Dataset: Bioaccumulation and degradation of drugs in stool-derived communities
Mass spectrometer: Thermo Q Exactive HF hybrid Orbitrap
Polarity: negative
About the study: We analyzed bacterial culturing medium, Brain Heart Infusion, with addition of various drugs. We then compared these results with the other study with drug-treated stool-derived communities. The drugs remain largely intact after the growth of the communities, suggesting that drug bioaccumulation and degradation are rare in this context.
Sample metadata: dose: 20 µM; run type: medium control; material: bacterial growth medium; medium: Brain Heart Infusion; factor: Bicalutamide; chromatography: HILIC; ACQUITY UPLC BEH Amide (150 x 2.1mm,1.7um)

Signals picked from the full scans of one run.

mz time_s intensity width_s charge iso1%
213.088 87 1.8e5 11 - -
133.078 88 1.0e6 5 - -
133.022 88 7.9e5 11 - -
332.021 88 2.5e5 9 - -
274.130 88 1.8e5 6 - -
408.145 88 1.6e5 5 - -
301.997 88 1.3e5 6 - -
125.046 88 8.9e5 7 - -
156.103 88 3.6e5 6 - -
156.060 88 2.1e5 4 - -
156.074 88 2.0e5 5 - -
410.160 88 1.9e5 5 - -
232.975 88 1.7e5 15 - -
116.920 88 1.4e5 25 - -
216.087 89 1.5e6 5 1 13
115.920 89 9.6e5 7 - -
316.107 89 5.4e5 7 1 16
246.088 89 4.8e5 7 - -
339.123 89 3.0e5 5 - -
199.061 89 2.5e5 13 - -
203.082 89 2.3e5 6 - -
311.169 89 1.5e5 10 - -
467.215 89 1.3e5 5 - -
168.102 89 1.3e5 6 - -
344.146 89 1.3e5 7 - -
369.130 89 3.7e5 4 - -
250.030 89 1.7e5 5 - -
255.099 89 1.4e5 8 - -
153.066 89 1.4e5 5 - -
350.146 89 1.3e5 5 - -
373.162 89 1.3e5 4 - -
263.071 89 1.1e6 16 - -
176.082 89 3.1e5 8 - -
218.026 89 1.5e5 8 - -
258.062 90 4.7e5 5 - -
152.035 90 2.9e5 5 - -
398.193 90 2.3e5 7 - -
300.073 90 2.3e5 5 - -
259.094 90 1.8e5 8 - -
181.061 90 1.5e5 8 - -
125.035 90 1.3e5 5 - -
346.115 90 5.0e5 5 1 14
248.033 90 4.8e5 5 - -
429.054 90 2.1e5 8 - -
241.048 90 2.0e5 2 - -
248.024 91 4.9e5 7 - -
326.050 91 4.7e5 5 - -
252.948 91 2.2e5 29 - -
183.041 91 1.6e5 11 - -
137.035 91 1.3e5 8 - -
454.184 91 5.6e5 5 1 21
310.120 91 4.1e5 7 - -
247.044 91 3.0e5 14 - -
333.083 91 2.6e5 9 - -
296.042 91 1.7e5 7 - -
179.034 91 1.6e5 16 - -
460.231 91 1.6e5 10 - -
119.034 92 7.8e5 2 - -
196.072 92 6.3e5 7 - -
245.045 92 1.8e5 8 - -
270.110 92 1.4e5 8 - -
305.216 92 1.4e5 9 - -
275.052 92 1.3e5 4 - -
270.066 92 3.7e5 6 - -
291.200 93 1.9e5 10 - -
229.058 93 1.8e5 7 - -
230.050 93 1.5e5 7 - -
232.939 93 1.3e5 5 - -
424.176 93 7.1e5 5 1 21
200.056 93 3.4e5 7 - -
214.108 93 3.4e5 6 - -
376.181 93 2.9e5 6 - -
224.104 93 2.4e5 8 - -
235.926 93 2.3e5 35 - -
264.088 94 2.0e5 5 - -
430.220 94 2.0e5 6 - -
357.080 94 1.8e5 5 - -
209.066 94 1.5e5 15 - -
362.092 94 1.3e5 7 - -
189.034 94 1.0e6 5 - -
133.076 94 4.9e5 6 - -
228.034 95 1.6e6 5 1 10
172.061 95 1.3e6 7 1 10
112.963 95 3.7e5 12 - -
127.000 95 2.9e5 10 - -
159.007 95 2.7e5 12 - -
205.029 95 1.5e5 10 - -
342.027 95 1.5e5 4 - -
286.055 95 1.3e5 8 - -
215.104 95 8.7e5 8 1 9
128.071 95 4.1e5 7 - -
414.188 95 3.4e5 7 - -
184.043 95 2.8e5 5 - -
261.079 95 2.6e5 4 - -
128.996 95 2.4e5 37 - -
277.184 95 2.3e5 9 - -
80.964 95 2.1e5 5 - -
165.019 95 1.9e5 14 - -
403.172 95 1.6e5 9 - -
155.046 95 1.6e5 8 - -
